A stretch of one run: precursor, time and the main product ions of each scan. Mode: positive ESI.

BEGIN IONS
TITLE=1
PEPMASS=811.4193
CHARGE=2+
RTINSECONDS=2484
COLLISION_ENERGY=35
666.2675 10
666.9579 3
680.2398 38
680.9722 10
722.7691 6
723.4308 4
728.1904 5
736.9432 100
737.9415 4
788.5382 17
793.6957 9
1066.5093 5
1164.4948 6
1165.5299 14
1166.5470 5
1222.5669 5
END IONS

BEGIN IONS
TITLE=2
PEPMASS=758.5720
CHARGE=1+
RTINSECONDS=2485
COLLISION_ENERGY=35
479.4961 17
495.8630 67
502.6052 88
553.5002 18
573.4158 75
575.4511 7
599.9944 9
728.2070 100
740.2928 24
END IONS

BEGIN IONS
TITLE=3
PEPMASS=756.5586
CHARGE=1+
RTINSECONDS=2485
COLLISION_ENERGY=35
445.9829 21
478.4390 80
490.1025 38
496.2235 51
500.2454 100
500.9408 18
518.2192 9
559.0530 11
573.4120 19
600.2969 32
615.5049 39
640.1028 20
657.2751 15
END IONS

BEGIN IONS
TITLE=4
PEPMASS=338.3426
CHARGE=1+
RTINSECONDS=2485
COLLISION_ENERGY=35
109.1363 3
163.2014 6
177.2185 5
184.2112 4
198.1963 6
240.2463 6
254.2735 7
282.2361 6
303.3575 70
321.2979 100
END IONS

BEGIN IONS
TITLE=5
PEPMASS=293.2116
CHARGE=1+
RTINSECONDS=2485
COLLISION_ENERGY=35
169.2111 5
171.1014 14
257.2645 5
275.2162 100
END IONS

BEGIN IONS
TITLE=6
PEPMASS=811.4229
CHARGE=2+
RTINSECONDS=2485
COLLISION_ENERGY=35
666.2064 10
666.9141 4
671.9627 3
680.2449 55
680.9432 14
723.0267 16
728.5041 5
736.7571 100
737.4920 31
788.3093 14
789.0008 8
793.6441 13
802.0596 4
995.4153 3
1065.5972 5
1066.5388 7
1164.5366 9
1165.5033 18
1166.4729 7
1221.6533 6
1222.5776 8
1223.6147 4
END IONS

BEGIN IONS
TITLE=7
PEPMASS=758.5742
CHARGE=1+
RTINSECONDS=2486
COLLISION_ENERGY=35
258.2401 5
473.1121 4
478.5818 32
479.2267 7
496.1796 35
502.3804 100
520.3345 7
573.2454 21
574.6213 4
END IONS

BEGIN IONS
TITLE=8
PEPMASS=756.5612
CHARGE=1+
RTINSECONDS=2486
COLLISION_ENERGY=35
446.1758 49
472.1723 49
478.3133 100
494.1700 43
496.4317 95
497.7099 13
500.4585 48
501.4921 58
502.3849 16
518.7063 8
524.1053 50
573.2821 41
713.1431 51
738.5875 13
END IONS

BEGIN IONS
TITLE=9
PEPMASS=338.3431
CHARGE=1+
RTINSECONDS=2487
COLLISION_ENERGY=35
135.1340 6
163.1810 5
184.1472 4
205.2614 4
240.2533 7
254.2833 8
282.3053 4
303.3507 67
321.2849 100
END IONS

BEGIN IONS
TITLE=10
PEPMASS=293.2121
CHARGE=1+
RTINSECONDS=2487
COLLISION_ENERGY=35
169.1488 4
171.1102 14
257.1649 5
275.2327 100
END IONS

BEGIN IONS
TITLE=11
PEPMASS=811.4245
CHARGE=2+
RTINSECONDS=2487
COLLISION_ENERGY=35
666.2236 9
667.0459 4
680.2227 39
680.9928 10
722.7949 11
728.1770 4
736.9034 100
737.9481 7
788.3284 12
789.0187 6
793.5510 7
995.5200 3
1066.5247 5
1164.5193 6
1165.5204 16
1166.5498 3
1222.4814 7
END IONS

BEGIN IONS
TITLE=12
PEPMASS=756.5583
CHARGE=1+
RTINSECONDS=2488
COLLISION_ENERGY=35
476.5239 11
492.3448 6
496.2834 60
500.3785 100
502.3884 16
518.2827 16
520.1056 16
531.2977 12
559.2741 5
571.1180 3
573.3638 3
575.4560 6
597.2142 9
609.1898 4
615.2231 3
710.1787 10
733.4136 4
END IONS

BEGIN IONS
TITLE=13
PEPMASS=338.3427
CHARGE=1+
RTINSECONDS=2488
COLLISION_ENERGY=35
111.1274 4
121.1477 4
135.1715 5
149.1235 5
212.2436 6
240.2608 6
268.3321 5
282.3523 4
321.2639 100
END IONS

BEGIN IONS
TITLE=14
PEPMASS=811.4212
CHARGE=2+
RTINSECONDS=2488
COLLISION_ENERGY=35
308.2393 4
666.2849 12
666.9755 5
680.2486 51
680.9937 14
722.7907 10
723.5117 6
728.0188 6
736.7518 100
737.4902 36
788.3532 16
789.0836 6
793.2171 5
794.0333 8
802.3240 3
995.3789 4
1065.4187 5
1066.4265 9
1164.6847 9
1165.5361 18
1166.5172 8
1221.6527 3
1222.6187 6
1223.5723 4
END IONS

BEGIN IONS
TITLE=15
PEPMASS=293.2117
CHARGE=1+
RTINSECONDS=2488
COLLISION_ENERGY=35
169.1838 5
171.0693 15
257.2938 5
275.1841 100
END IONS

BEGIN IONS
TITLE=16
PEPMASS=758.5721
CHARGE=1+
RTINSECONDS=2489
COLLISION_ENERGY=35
283.3117 13
478.2195 38
479.4798 20
496.5032 33
497.7145 7
502.2683 100
518.9841 7
573.5317 8
574.7192 8
575.4529 15
590.2490 8
609.7933 41
617.2293 12
641.3269 9
696.1694 9
742.3889 13
END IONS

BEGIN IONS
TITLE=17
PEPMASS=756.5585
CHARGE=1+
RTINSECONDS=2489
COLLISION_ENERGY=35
317.1341 22
344.3431 36
472.4638 13
476.3047 40
478.5715 92
494.2991 11
496.4156 100
500.5220 60
502.1048 11
523.6066 16
553.6028 15
615.7402 39
627.6820 9
644.4266 7
693.8681 18
703.3759 5
738.2794 28
END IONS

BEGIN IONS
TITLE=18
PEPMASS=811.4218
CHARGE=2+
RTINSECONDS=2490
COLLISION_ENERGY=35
666.4674 10
680.2980 45
681.0654 12
723.0447 14
728.1061 5
736.9189 100
737.9058 5
788.3216 10
789.0604 6
793.6083 7
802.1917 3
1066.4923 7
1164.5450 6
1165.5653 15
1166.5266 5
1222.5311 6
END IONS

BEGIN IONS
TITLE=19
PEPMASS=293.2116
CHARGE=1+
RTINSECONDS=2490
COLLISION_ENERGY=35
169.1548 4
171.0318 14
257.3123 3
275.2454 100
END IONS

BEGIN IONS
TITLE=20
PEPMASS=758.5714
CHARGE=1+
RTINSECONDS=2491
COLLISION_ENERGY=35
443.1448 11
469.4405 7
474.2823 3
478.3986 31
494.2338 8
496.6000 27
500.3917 3
502.4047 100
520.6730 12
549.3282 4
573.4821 55
616.5627 9
617.1815 4
END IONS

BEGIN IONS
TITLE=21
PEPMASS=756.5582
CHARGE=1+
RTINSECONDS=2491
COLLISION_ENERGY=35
282.0654 25
344.3477 26
422.4225 31
476.3978 52
478.4086 77
496.2332 29
499.9448 100
500.6827 31
502.6014 16
559.6634 17
573.5656 40
588.2283 5
601.6307 23
612.4727 11
615.1755 25
647.4590 78
695.3141 13
720.4252 91
724.7047 20
738.5749 9
END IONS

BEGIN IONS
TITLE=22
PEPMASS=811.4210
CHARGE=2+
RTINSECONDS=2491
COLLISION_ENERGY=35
665.9658 4
666.6410 15
679.8194 8
680.4728 60
681.4156 5
722.8587 17
727.7861 4
728.4271 5
736.7842 100
737.4856 37
788.5247 25
793.4047 3
794.0262 9
802.0400 4
1065.3132 4
1066.4160 7
1164.5731 11
1165.4998 18
1166.5206 6
1222.5332 10
END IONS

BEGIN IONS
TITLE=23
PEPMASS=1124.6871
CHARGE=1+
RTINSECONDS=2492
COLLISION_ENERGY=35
995.5536 6
1038.6410 4
1066.5168 100
1067.5559 3
1096.5403 3
1106.5880 26
END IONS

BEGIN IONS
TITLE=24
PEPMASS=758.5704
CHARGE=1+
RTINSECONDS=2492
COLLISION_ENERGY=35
381.1891 21
478.1960 64
479.3415 10
496.4745 89
498.6806 23
502.4241 95
503.5992 7
520.2065 27
521.1379 12
573.3235 100
575.5873 7
702.4667 10
704.6422 7
END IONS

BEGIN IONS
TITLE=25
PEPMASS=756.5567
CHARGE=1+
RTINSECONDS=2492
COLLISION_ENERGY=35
434.3686 6
441.0986 4
478.3052 38
494.5385 11
496.2490 25
500.1749 100
502.2410 17
518.2287 18
520.5284 37
559.4708 13
591.7759 25
615.5148 26
628.0121 23
721.0445 20
738.5124 42
741.3007 12
END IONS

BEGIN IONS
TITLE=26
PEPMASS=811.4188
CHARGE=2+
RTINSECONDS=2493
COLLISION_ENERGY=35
666.1939 10
667.0822 4
680.2578 57
680.9588 19
722.7853 11
723.4058 6
728.0644 5
736.8128 100
737.5507 22
788.3065 14
788.9534 11
793.6179 8
802.2311 5
995.4940 3
1065.5681 4
1066.4036 7
1067.4067 3
1164.6061 8
1165.5200 22
1166.5955 5
1221.6772 4
1222.6046 10
END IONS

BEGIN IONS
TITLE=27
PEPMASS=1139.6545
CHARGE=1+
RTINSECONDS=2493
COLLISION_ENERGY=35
1010.5568 4
1081.5300 100
1082.5774 3
1121.5267 39
END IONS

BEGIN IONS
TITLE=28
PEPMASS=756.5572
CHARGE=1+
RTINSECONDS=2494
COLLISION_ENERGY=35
319.3911 14
473.1981 4
476.3708 56
478.4736 21
479.2423 5
496.4502 91
500.4217 100
502.3828 36
541.3530 12
559.3947 48
601.6599 6
615.8690 63
625.3067 38
685.3124 18
703.3790 35
723.5681 30
727.5840 10
733.3619 44
738.2896 51
END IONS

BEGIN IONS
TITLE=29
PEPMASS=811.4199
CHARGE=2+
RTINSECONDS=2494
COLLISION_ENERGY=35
666.3345 11
679.9797 13
680.5860 35
723.0469 16
736.9380 100
737.8878 5
788.5422 20
793.7479 10
995.3841 4
1065.6263 3
1066.5931 8
1164.4797 7
1165.5579 15
1166.5474 5
1222.5284 5
END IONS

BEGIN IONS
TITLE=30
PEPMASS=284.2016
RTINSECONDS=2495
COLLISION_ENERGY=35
122.0305 5
130.0822 22
156.1561 29
157.1137 100
158.1882 10
168.1243 8
170.1670 7
172.1430 4
176.0961 5
183.9957 3
185.0941 4
186.1301 7
198.1429 3
199.1287 8
200.1108 26
242.2599 7
256.2387 34
END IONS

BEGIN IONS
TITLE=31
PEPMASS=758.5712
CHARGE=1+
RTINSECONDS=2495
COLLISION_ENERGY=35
326.9430 11
337.2113 8
382.3250 11
449.9642 7
478.2958 63
496.4305 100
497.1005 5
502.2816 43
503.7590 9
519.9167 3
573.4274 32
575.2266 4
598.7385 8
726.7267 9
740.4586 9
END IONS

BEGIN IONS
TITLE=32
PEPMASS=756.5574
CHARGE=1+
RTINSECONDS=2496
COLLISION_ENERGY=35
290.7036 3
380.9770 24
389.0682 6
476.2693 11
477.3359 19
478.7599 29
487.9963 6
496.2060 100
499.3671 5
500.4501 82
503.7191 23
518.3790 8
520.6518 28
541.2880 15
575.4493 38
585.3145 13
591.5411 9
601.4459 15
615.4476 26
629.2100 14
738.5353 21
END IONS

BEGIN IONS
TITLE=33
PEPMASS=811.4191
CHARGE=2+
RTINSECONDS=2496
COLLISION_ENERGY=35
666.2043 12
666.9451 4
680.2123 37
680.9849 12
722.9792 13
728.2147 6
736.9608 100
738.0421 4
788.3226 14
789.1160 11
793.8197 9
802.1036 4
1065.5021 5
1066.5154 7
1164.4800 6
1165.5178 16
1166.5568 5
1222.5522 8
END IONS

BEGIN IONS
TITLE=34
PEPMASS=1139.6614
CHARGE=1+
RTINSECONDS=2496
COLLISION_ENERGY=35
1010.5049 4
1081.5802 100
1111.5952 3
1121.5778 39
END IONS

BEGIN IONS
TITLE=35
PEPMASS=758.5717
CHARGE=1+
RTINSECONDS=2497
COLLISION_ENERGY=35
443.1523 22
465.2717 4
478.5323 19
479.3427 16
496.2147 100
502.2767 53
520.2620 24
525.4216 10
543.0012 6
561.4576 20
573.4930 38
574.1107 7
575.4842 54
688.5544 31
739.6397 29
END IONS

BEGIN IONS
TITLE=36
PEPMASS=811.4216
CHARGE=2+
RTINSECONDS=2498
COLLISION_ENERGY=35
308.2725 3
666.2024 14
666.9948 4
680.2161 49
680.9693 14
722.9995 16
728.0616 7
736.7504 100
737.4852 36
788.5796 22
793.5667 9
802.1146 7
995.4540 4
1065.4485 3
1066.4178 9
1164.5375 9
1165.5339 20
1166.5271 6
1221.4736 3
1222.5227 9
END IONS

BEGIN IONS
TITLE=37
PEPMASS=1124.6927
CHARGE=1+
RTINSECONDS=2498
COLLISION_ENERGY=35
995.5371 7
1038.6194 4
1065.7860 22
1066.6533 100
1067.6558 4
1096.6387 4
1106.4362 28
END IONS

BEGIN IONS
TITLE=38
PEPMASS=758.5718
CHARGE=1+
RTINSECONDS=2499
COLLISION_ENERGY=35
477.2182 15
478.1272 41
496.3732 89
502.2032 100
509.1282 9
520.6565 8
573.0479 55
573.7257 3
624.6701 11
END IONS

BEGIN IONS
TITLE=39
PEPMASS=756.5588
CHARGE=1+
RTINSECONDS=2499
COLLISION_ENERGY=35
269.2100 12
317.3946 16
359.2614 6
381.2442 15
476.8444 22
478.3275 5
496.3944 50
500.4564 100
509.8730 15
520.2048 19
559.2001 21
559.9200 9
572.8450 56
573.6755 8
601.5587 53
703.0995 36
709.1391 65
710.3144 12
723.8024 27
738.3688 27
END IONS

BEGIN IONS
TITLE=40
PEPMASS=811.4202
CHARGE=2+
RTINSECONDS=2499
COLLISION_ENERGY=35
666.5060 14
679.8276 8
680.4628 43
722.7227 10
723.4001 6
736.9344 100
737.9458 4
788.5148 17
793.5726 8
794.5609 3
802.0381 3
995.4929 3
1065.5562 3
1066.4858 6
1164.4974 9
1165.5853 15
1166.6239 5
1222.5236 7
END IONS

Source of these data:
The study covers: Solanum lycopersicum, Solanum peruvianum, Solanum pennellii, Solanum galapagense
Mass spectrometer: LTQ-FT (Thermo Fisher Scientific)
Run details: tissue: fruit; cultivar: LA3858; organism: Solanum peruvianum
Data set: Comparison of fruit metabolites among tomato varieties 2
